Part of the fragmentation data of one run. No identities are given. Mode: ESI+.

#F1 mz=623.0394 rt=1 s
**Minor (4 to 15%)** 413.9765,415.9717,541.0088
**Major (15 to 50%)** 393.9705,455.9877,475.9935,477.9891,558.0169
**Dominant (over 50%)** 540.0063,623.0315

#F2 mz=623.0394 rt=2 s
**Minor (4 to 15%)** 413.9768,415.9701,455.9889,541.0084
**Major (15 to 50%)** 393.9684,475.9924,477.9889,558.0179
**Dominant (over 50%)** 540.0054,623.0314

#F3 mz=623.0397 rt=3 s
**Minor (4 to 15%)** 331.9504,413.9767,415.9731,455.9867,475.9933
**Major (15 to 50%)** 393.9689,477.9893,558.0156
**Dominant (over 50%)** 540.0060,623.0320

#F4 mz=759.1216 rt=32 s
**Trace (up to 4%)** 122.0675,139.0932
**Minor (4 to 15%)** 623.0323
**Major (15 to 50%)** 121.0636,138.0902
**Dominant (over 50%)** 622.0291

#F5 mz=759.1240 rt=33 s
**Trace (up to 4%)** 139.0922
**Minor (4 to 15%)** 122.0671,623.0303
**Major (15 to 50%)** 121.0636,138.0900
**Dominant (over 50%)** 622.0288

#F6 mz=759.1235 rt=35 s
**Trace (up to 4%)** 139.0927,624.0322
**Minor (4 to 15%)** 623.0317
**Major (15 to 50%)** 121.0636,138.0901
**Dominant (over 50%)** 622.0291

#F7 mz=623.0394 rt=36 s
**Minor (4 to 15%)** 393.9701,413.9766,415.9704,541.0076
**Major (15 to 50%)** 455.9857,475.9930,477.9879,558.0160
**Dominant (over 50%)** 540.0057,623.0312

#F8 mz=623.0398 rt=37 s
**Minor (4 to 15%)** 413.9772,415.9725,541.0106
**Major (15 to 50%)** 393.9701,455.9883,475.9937,477.9878,558.0169
**Dominant (over 50%)** 540.0046,623.0320

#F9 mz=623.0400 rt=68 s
**Minor (4 to 15%)** 413.9757,415.9707,541.0048
**Major (15 to 50%)** 393.9691,455.9872,475.9915,477.9873,558.0175
**Dominant (over 50%)** 540.0057,623.0321

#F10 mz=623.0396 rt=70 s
**Minor (4 to 15%)** 393.9698,413.9748,415.9709,455.9882,541.0079
**Major (15 to 50%)** 475.9916,477.9883,558.0168
**Dominant (over 50%)** 540.0060,623.0311

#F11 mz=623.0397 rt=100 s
**Minor (4 to 15%)** 331.9539,413.9759,415.9709
**Major (15 to 50%)** 393.9702,455.9867,475.9929,477.9879,558.0175
**Dominant (over 50%)** 540.0056,623.0320

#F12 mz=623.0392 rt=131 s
**Minor (4 to 15%)** 413.9735,415.9721,541.0085
**Major (15 to 50%)** 393.9693,455.9870,475.9939,477.9889,558.0161
**Dominant (over 50%)** 540.0052,623.0318

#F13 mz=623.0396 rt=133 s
**Minor (4 to 15%)** 413.9738,415.9707,455.9878,475.9950,541.0114
**Major (15 to 50%)** 393.9695,477.9881,558.0141
**Dominant (over 50%)** 540.0052,623.0316

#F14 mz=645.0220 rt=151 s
**Major (15 to 50%)** 204.0856,402.1593,507.2192
**Dominant (over 50%)** 643.2467,645.0125

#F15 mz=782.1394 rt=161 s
**Trace (up to 4%)** 162.1104,204.0867,623.0332
**Major (15 to 50%)** 145.0831,161.1053,622.0264
**Dominant (over 50%)** 144.0794

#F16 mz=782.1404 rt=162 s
**Trace (up to 4%)** 623.0163
**Minor (4 to 15%)** 145.0822,162.1079
**Major (15 to 50%)** 161.1056,622.0284
**Dominant (over 50%)** 144.0792

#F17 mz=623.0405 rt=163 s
**Minor (4 to 15%)** 393.9700,413.9760,415.9736,541.0078
**Major (15 to 50%)** 455.9864,475.9927,477.9886,558.0153
**Dominant (over 50%)** 540.0056,623.0313

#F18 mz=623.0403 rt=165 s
**Minor (4 to 15%)** 413.9766,415.9736,455.9861,475.9951,541.0079
**Major (15 to 50%)** 393.9690,477.9898,558.0165
**Dominant (over 50%)** 540.0062,623.0328

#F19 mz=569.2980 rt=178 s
**Major (15 to 50%)** 196.1329,215.1394,230.1115,245.1864,277.1911,324.2012,353.2066,371.2160,389.2274
**Dominant (over 50%)** 323.1949

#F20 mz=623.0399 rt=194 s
**Minor (4 to 15%)** 393.9699,413.9750,415.9720,541.0094
**Major (15 to 50%)** 455.9889,475.9946,477.9890,558.0158
**Dominant (over 50%)** 540.0055,623.0314

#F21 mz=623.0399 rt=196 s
**Minor (4 to 15%)** 413.9743,415.9716,541.0083
**Major (15 to 50%)** 393.9701,455.9863,475.9935,477.9910,558.0164
**Dominant (over 50%)** 540.0048,623.0334

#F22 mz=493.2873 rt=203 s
**Minor (4 to 15%)** 100.0741,119.0474,120.0548,266.0858,366.1683,464.2528
**Major (15 to 50%)** 155.1150,229.2030,251.0693
**Dominant (over 50%)** 265.0855

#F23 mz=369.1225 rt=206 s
**Minor (4 to 15%)** 89.0370,95.0472,110.0685,146.0291,178.0562,243.9366
**Major (15 to 50%)** 117.0314,149.0589
**Dominant (over 50%)** 145.0276,177.0532

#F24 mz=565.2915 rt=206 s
**Major (15 to 50%)** 177.0520,213.0072
**Dominant (over 50%)** 325.0734,338.0694,368.1011,391.0822,427.1046,530.1373

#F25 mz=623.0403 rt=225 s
**Minor (4 to 15%)** 331.9524,413.9771,415.9717,541.0086
**Major (15 to 50%)** 393.9706,455.9864,475.9928,477.9868,558.0159
**Dominant (over 50%)** 540.0071

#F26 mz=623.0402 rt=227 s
**Minor (4 to 15%)** 413.9769,415.9695,455.9855,475.9913,541.0060
**Major (15 to 50%)** 393.9709,477.9871,558.0166
**Dominant (over 50%)** 540.0057,623.0328

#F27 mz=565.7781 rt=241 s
**Minor (4 to 15%)** 457.7079,512.2413,512.7391,527.2579
**Major (15 to 50%)** 457.2048,526.7529,536.2626,536.7682,565.7729
**Dominant (over 50%)** 535.7595

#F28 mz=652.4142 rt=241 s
**Minor (4 to 15%)** 482.2611
**Major (15 to 50%)** 255.2083,341.1829,359.1953,545.3442,574.3683,593.3873,634.4006
**Dominant (over 50%)** 592.3839,652.4066

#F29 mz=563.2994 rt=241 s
**Minor (4 to 15%)** 187.1051,458.2121,485.1567,512.7482
**Major (15 to 50%)** 457.2051,526.7596,527.2557,536.2646,556.7629
**Dominant (over 50%)** 535.7603

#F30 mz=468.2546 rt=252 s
**Trace (up to 4%)** 178.0865,211.1246,468.2482
**Minor (4 to 15%)** 271.1437,286.1602,343.1641
**Major (15 to 50%)** 285.1589,345.1765
**Dominant (over 50%)** 344.1726

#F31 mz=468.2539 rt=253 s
**Minor (4 to 15%)** 212.1317,271.1422,286.1581,346.1789,373.1782,468.2495
**Major (15 to 50%)** 285.1581,343.1636,345.1749
**Dominant (over 50%)** 344.1713

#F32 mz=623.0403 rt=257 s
**Minor (4 to 15%)** 351.9611,393.9698,413.9763,415.9706,455.9850
**Major (15 to 50%)** 475.9927,477.9878,558.0162
**Dominant (over 50%)** 540.0050,623.0323

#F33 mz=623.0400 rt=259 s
**Minor (4 to 15%)** 413.9764,415.9724,541.0104
**Major (15 to 50%)** 393.9708,455.9859,475.9940,477.9885,558.0172
**Dominant (over 50%)** 540.0064,623.0318

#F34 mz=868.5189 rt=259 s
**Major (15 to 50%)** 187.1072,441.1649,806.8380
**Dominant (over 50%)** 440.1805,563.2399

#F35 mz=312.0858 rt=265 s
**Minor (4 to 15%)** 85.0249,154.0602,157.0746,218.0211,295.1051
**Major (15 to 50%)** 92.0488,108.0425,156.0091,245.0988
**Dominant (over 50%)** 156.0751

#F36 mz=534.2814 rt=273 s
**Minor (4 to 15%)** 147.1127,393.2093
**Major (15 to 50%)** 411.2215,412.2250,430.2390,448.2384
**Dominant (over 50%)** 429.2309,447.2412,465.2511,483.2633

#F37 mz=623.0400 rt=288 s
**Minor (4 to 15%)** 393.9706,413.9769,415.9728,455.9862,541.0063
**Major (15 to 50%)** 475.9918,477.9882,558.0151
**Dominant (over 50%)** 540.0057,623.0324

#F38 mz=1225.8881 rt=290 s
**Minor (4 to 15%)** 356.2650,800.5804,819.5890
**Major (15 to 50%)** 355.2627,374.2753,391.2820,799.5690,818.5866
**Dominant (over 50%)** 373.2730,817.5820

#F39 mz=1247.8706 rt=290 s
**Trace (up to 4%)** 837.5557,842.5654
**Minor (4 to 15%)** 429.2599,449.2857,632.4153,841.5714
**Major (15 to 50%)** 432.2780,840.5707
**Dominant (over 50%)** 431.2766,839.5660

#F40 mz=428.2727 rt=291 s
**Minor (4 to 15%)** 159.1158,213.1597,241.1943,319.2388,353.2437,373.2710,374.2733
**Major (15 to 50%)** 337.2554,356.2644
**Dominant (over 50%)** 355.2616

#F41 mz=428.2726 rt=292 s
**Minor (4 to 15%)** 145.0971,155.0869,166.0838,178.0629,337.2563,374.2733,411.2295
**Major (15 to 50%)** 356.2654,373.2722
**Dominant (over 50%)** 355.2625

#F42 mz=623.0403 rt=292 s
**Minor (4 to 15%)** 413.9748,415.9698,455.9832,541.0029
**Major (15 to 50%)** 393.9704,475.9924,477.9899,558.0156
**Dominant (over 50%)** 540.0052,623.0319

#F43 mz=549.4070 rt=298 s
**Minor (4 to 15%)** 105.0697,139.0080,175.1143,531.3879,532.4021,547.3094
**Dominant (over 50%)** 549.4000

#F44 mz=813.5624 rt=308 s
**Minor (4 to 15%)** 271.1698,336.2388,355.2585
**Major (15 to 50%)** 335.2364,354.2499,371.2567,372.2601,390.2716
**Dominant (over 50%)** 353.2471,389.2673

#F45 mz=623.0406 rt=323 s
**Minor (4 to 15%)** 413.9736,415.9703,541.0051
**Major (15 to 50%)** 393.9703,455.9880,475.9950,477.9882,558.0169
**Dominant (over 50%)** 540.0072,623.0319

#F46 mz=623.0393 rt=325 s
**Minor (4 to 15%)** 413.9744,415.9718,455.9857,541.0079
**Major (15 to 50%)** 393.9692,475.9909,477.9884,558.0170
**Dominant (over 50%)** 540.0056,623.0301

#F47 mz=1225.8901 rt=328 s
**Trace (up to 4%)** 820.5922
**Minor (4 to 15%)** 355.2625,374.2764,391.2838,799.5702,800.5762
**Major (15 to 50%)** 373.2728,819.5889
**Dominant (over 50%)** 817.5830,818.5870

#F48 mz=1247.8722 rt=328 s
**Minor (4 to 15%)** 426.3211,427.3242,429.2619,432.2789,818.5849,819.5934
**Major (15 to 50%)** 431.2756,841.5685
**Dominant (over 50%)** 839.5646,840.5673

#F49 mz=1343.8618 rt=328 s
**Trace (up to 4%)** 431.2744,842.5737
**Minor (4 to 15%)** 837.5499
**Major (15 to 50%)** 841.5723
**Dominant (over 50%)** 839.5656,840.5696

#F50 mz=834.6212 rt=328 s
**Trace (up to 4%)** 449.2872
**Minor (4 to 15%)** 356.2666,374.2764,426.3199,427.3225,432.2802
**Major (15 to 50%)** 355.2623,373.2738,429.2593
**Dominant (over 50%)** 431.2757

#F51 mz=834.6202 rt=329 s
**Trace (up to 4%)** 391.2826
**Minor (4 to 15%)** 356.2635,374.2762,426.3216,427.3243,432.2793
**Major (15 to 50%)** 355.2625,373.2733,429.2602
**Dominant (over 50%)** 431.2755

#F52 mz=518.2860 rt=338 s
**Minor (4 to 15%)** 396.2288,468.2747
**Major (15 to 50%)** 395.2253,414.2358,432.2483,450.2637
**Dominant (over 50%)** 413.2375,431.2486,449.2580,467.2703

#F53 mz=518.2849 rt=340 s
**Minor (4 to 15%)** 414.2478,433.2423
**Major (15 to 50%)** 395.2266,396.2292,432.2479,468.2751
**Dominant (over 50%)** 413.2383,431.2429,449.2554,467.2677

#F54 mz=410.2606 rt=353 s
**Minor (4 to 15%)** 147.1120,159.1158,225.1600,319.2445,351.1802
**Major (15 to 50%)** 356.2630,357.2745,373.2725
**Dominant (over 50%)** 337.2521,355.2639

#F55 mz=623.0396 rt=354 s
**Minor (4 to 15%)** 393.9701,413.9753,415.9711,455.9863,541.0074
**Major (15 to 50%)** 475.9923,477.9876,558.0164
**Dominant (over 50%)** 540.0070,623.0311

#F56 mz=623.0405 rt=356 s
**Minor (4 to 15%)** 393.9707,413.9748,415.9709,455.9868,541.0114
**Major (15 to 50%)** 475.9938,477.9880,558.0172
**Dominant (over 50%)** 540.0063,623.0315

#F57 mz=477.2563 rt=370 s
**Minor (4 to 15%)** 414.2325,451.2626
**Major (15 to 50%)** 82.9443,395.2250,413.2372,432.2488,467.2678
**Dominant (over 50%)** 431.2462,449.2553,450.2578

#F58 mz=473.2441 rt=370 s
**Minor (4 to 15%)** 396.2234,415.2805,432.2422,450.2630,467.2704
**Major (15 to 50%)** 80.9466,395.2240
**Dominant (over 50%)** 413.2344,431.2449,449.2598

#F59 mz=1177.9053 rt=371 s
**Trace (up to 4%)** 359.2840,787.6002
**Minor (4 to 15%)** 376.2922,393.3001,749.5728,786.5956
**Major (15 to 50%)** 358.2806,375.2886,785.5921
**Dominant (over 50%)** 357.2780

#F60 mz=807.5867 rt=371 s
**Trace (up to 4%)** 358.2792,434.2922
**Minor (4 to 15%)** 357.2771,417.2870,433.2915
**Major (15 to 50%)** 416.2845
**Dominant (over 50%)** 415.2805

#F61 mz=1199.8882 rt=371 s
**Trace (up to 4%)** 417.2873,434.2964,611.9256
**Minor (4 to 15%)** 433.2918,611.4297,808.5764,809.5775
**Major (15 to 50%)** 416.2851,807.5735
**Dominant (over 50%)** 415.2810

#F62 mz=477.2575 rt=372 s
**Minor (4 to 15%)** 396.2288,414.2461,433.2492,467.2672
**Major (15 to 50%)** 395.2228,413.2341,432.2458,450.2599
**Dominant (over 50%)** 431.2476,449.2563

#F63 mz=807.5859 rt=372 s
**Trace (up to 4%)** 358.2797,417.2878,434.2951
**Minor (4 to 15%)** 357.2768,433.2919
**Major (15 to 50%)** 416.2842
**Dominant (over 50%)** 415.2808

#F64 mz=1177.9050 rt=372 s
**Trace (up to 4%)** 359.2853,394.3038,749.5811
**Minor (4 to 15%)** 376.2916,393.2996,786.5977
**Major (15 to 50%)** 358.2815,375.2872,785.5905
**Dominant (over 50%)** 357.2777

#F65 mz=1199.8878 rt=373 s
**Trace (up to 4%)** 357.2767,417.2843,611.4263,809.5818,810.5892
**Minor (4 to 15%)** 433.2924
**Major (15 to 50%)** 416.2858,807.5756,808.5789
**Dominant (over 50%)** 415.2809

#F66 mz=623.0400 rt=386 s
**Minor (4 to 15%)** 331.9504,415.9699,541.0083
**Major (15 to 50%)** 393.9673,455.9851,475.9956,477.9884,558.0157
**Dominant (over 50%)** 540.0058,623.0312

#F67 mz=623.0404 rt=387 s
**Minor (4 to 15%)** 393.9726,413.9768,415.9727,541.0087
**Major (15 to 50%)** 455.9848,475.9919,477.9880,558.0174
**Dominant (over 50%)** 540.0078,623.0333

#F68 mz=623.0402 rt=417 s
**Minor (4 to 15%)** 413.9742,415.9740,455.9854,475.9928,541.0082
**Major (15 to 50%)** 393.9680,477.9886,558.0183
**Dominant (over 50%)** 540.0058,623.0324

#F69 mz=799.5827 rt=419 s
**Trace (up to 4%)** 181.0806,245.1482,319.2406,727.5291
**Minor (4 to 15%)** 337.2513,373.2717,374.2782,728.5370
**Major (15 to 50%)** 356.2646
**Dominant (over 50%)** 355.2630

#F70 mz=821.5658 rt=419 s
**Dominant (over 50%)** 355.2615

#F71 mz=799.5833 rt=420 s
**Trace (up to 4%)** 357.2713,728.5359
**Minor (4 to 15%)** 337.2539,353.2447,374.2745,727.5310,745.5388
**Major (15 to 50%)** 356.2669,373.2733
**Dominant (over 50%)** 355.2620

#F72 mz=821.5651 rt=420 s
**Trace (up to 4%)** 139.0686,253.1037,355.2674,357.2622,487.2534,782.5927
**Dominant (over 50%)** 821.5566

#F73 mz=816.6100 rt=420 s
**Major (15 to 50%)** 111.0778,356.2703,373.2782,374.2796,727.5345,728.5310,745.5447,763.5543,782.5482
**Dominant (over 50%)** 355.2612

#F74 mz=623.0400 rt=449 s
**Minor (4 to 15%)** 393.9719,413.9761,415.9682,455.9875,541.0107
**Major (15 to 50%)** 475.9918,477.9890,558.0146
**Dominant (over 50%)** 540.0061,623.0325

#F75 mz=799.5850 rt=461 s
**Minor (4 to 15%)** 245.1501,337.2522,373.2747,709.5170,710.5232,727.5325,728.5364,745.5259
**Major (15 to 50%)** 356.2665
**Dominant (over 50%)** 355.2619

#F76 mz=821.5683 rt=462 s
**Trace (up to 4%)** 201.0503,267.1228,420.8821,682.4172
**Minor (4 to 15%)** 412.8578
**Dominant (over 50%)** 821.5568

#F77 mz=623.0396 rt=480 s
**Minor (4 to 15%)** 393.9692,413.9737,415.9695,455.9875,541.0150
**Major (15 to 50%)** 475.9935,477.9909,558.0151
**Dominant (over 50%)** 540.0054,623.0313

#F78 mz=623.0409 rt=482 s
**Minor (4 to 15%)** 351.9598,413.9775,415.9721
**Major (15 to 50%)** 393.9677,455.9847,475.9911,477.9892,558.0141
**Dominant (over 50%)** 540.0062,623.0334

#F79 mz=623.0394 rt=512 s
**Minor (4 to 15%)** 413.9774,415.9753,455.9861,541.0092
**Major (15 to 50%)** 393.9695,475.9940,477.9892,558.0186
**Dominant (over 50%)** 540.0074,623.0313

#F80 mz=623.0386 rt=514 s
**Minor (4 to 15%)** 331.9507,413.9771,455.9869,541.0059
**Major (15 to 50%)** 393.9678,475.9912,477.9864,558.0175
**Dominant (over 50%)** 540.0055,623.0314

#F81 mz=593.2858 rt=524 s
**Major (15 to 50%)** 123.0402,200.9493,209.0743,225.0778,337.1592,446.7700,534.2573
**Dominant (over 50%)** 533.2561

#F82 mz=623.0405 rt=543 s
**Minor (4 to 15%)** 413.9765,415.9730,541.0117
**Major (15 to 50%)** 393.9695,455.9860,475.9881,477.9906,558.0143
**Dominant (over 50%)** 540.0054,623.0320

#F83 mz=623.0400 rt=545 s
**Minor (4 to 15%)** 226.9510,289.9436,413.9778
**Major (15 to 50%)** 393.9679,415.9732,455.9897,475.9948,477.9908,558.0145
**Dominant (over 50%)** 540.0068

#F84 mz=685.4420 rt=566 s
**Minor (4 to 15%)** 181.0816,197.0739,216.9149,221.1600,226.9510,251.1228,295.1492,495.2442
**Major (15 to 50%)** 123.0404
**Dominant (over 50%)** 685.4343

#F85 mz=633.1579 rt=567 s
**Trace (up to 4%)** 137.0588,239.0905
**Minor (4 to 15%)** 123.0412,146.9976,200.9513,226.9468,253.1032,630.4725,631.4725
**Dominant (over 50%)** 633.1500

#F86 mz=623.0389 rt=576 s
**Minor (4 to 15%)** 237.1096,393.9685,541.0097
**Major (15 to 50%)** 415.9687,455.9870,475.9944,477.9919,558.0178
**Dominant (over 50%)** 540.0073,623.0325

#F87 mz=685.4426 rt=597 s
**Minor (4 to 15%)** 123.0406,158.9652,181.0807,193.0867,216.9203,297.1355,341.1620,683.4940
**Major (15 to 50%)** 226.9492
**Dominant (over 50%)** 685.4359

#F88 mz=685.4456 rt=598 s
**Major (15 to 50%)** 217.0791,237.1098
**Dominant (over 50%)** 90.9753,123.0391,139.0694,216.9192,226.9503,233.1106,323.1470,683.3226

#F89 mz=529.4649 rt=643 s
**Minor (4 to 15%)** 123.0400,137.0560,163.0722,197.0786,200.9478
**Major (15 to 50%)** 90.9756,158.9641,226.9476,527.4397
**Dominant (over 50%)** 529.4570

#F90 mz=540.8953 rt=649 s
**Minor (4 to 15%)** 123.0409,163.0714,226.9498,253.1422,311.1408,538.2983
**Major (15 to 50%)** 216.9221,336.9265,539.2866
**Dominant (over 50%)** 200.9507

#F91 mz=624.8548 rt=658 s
**Trace (up to 4%)** 181.0847,477.9943,541.0051
**Minor (4 to 15%)** 137.0535,216.9209,226.9501,540.0062,558.0135
**Major (15 to 50%)** 623.0339
**Dominant (over 50%)** 622.0289

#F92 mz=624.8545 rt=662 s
**Minor (4 to 15%)** 177.0880,193.0810,200.9478,216.9218,477.9933,540.0042,558.0189
**Major (15 to 50%)** 226.9500,623.0320
**Dominant (over 50%)** 622.0296

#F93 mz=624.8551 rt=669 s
**Trace (up to 4%)** 80.9473,90.9741,237.1105
**Minor (4 to 15%)** 158.9650,216.9219,226.9493,477.9858,540.0062,623.0287
**Dominant (over 50%)** 622.0276

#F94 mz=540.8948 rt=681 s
**Minor (4 to 15%)** 179.0647,181.0793,209.0793,235.0927,237.1090,295.1514,538.2682
**Major (15 to 50%)** 123.0393,256.2574
**Dominant (over 50%)** 200.9507

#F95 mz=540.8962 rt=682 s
**Minor (4 to 15%)** 179.0668,181.0804,197.0762,216.9206,226.9445,538.2621,539.2448
**Major (15 to 50%)** 336.9303,539.2818
**Dominant (over 50%)** 200.9512

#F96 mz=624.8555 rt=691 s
**Trace (up to 4%)** 123.0408,558.0154
**Minor (4 to 15%)** 158.9627,200.9487,216.9207,218.9208,540.0021,623.0329
**Major (15 to 50%)** 226.9498
**Dominant (over 50%)** 622.0291

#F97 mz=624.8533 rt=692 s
**Trace (up to 4%)** 237.1109
**Minor (4 to 15%)** 90.9745,158.9628,200.9487,226.9518,477.9846,540.0084
**Major (15 to 50%)** 216.9204,623.0308
**Dominant (over 50%)** 622.0285

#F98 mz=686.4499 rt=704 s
**Major (15 to 50%)** 123.0408,216.9265,480.8376,684.3343,684.6223
**Dominant (over 50%)** 226.9524,352.8944,410.8600,683.3380,686.4417

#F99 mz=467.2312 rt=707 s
**Major (15 to 50%)** 90.9748,137.0554,163.0700,177.0861,179.0665,235.1297
**Dominant (over 50%)** 123.0404,200.9507,237.1076,465.2370

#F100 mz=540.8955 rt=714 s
**Minor (4 to 15%)** 123.0387,195.0993,226.9504,251.1199,267.1186,538.2780,539.3098
**Major (15 to 50%)** 336.9237,539.2759
**Dominant (over 50%)** 200.9506

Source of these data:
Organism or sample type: Homo sapiens
Mass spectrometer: maXis
Study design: Stool and serum metabolomes of patients with inflammatory bowel disease (Crohn's disease, ulcerative colitis) and healthy controls were profiled by untargeted LC-MS/MS. The design compares disease groups and sample types to find molecular signatures of Crohn's disease location and severity.
Clinical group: Crohn's disease
Material: feces
Study: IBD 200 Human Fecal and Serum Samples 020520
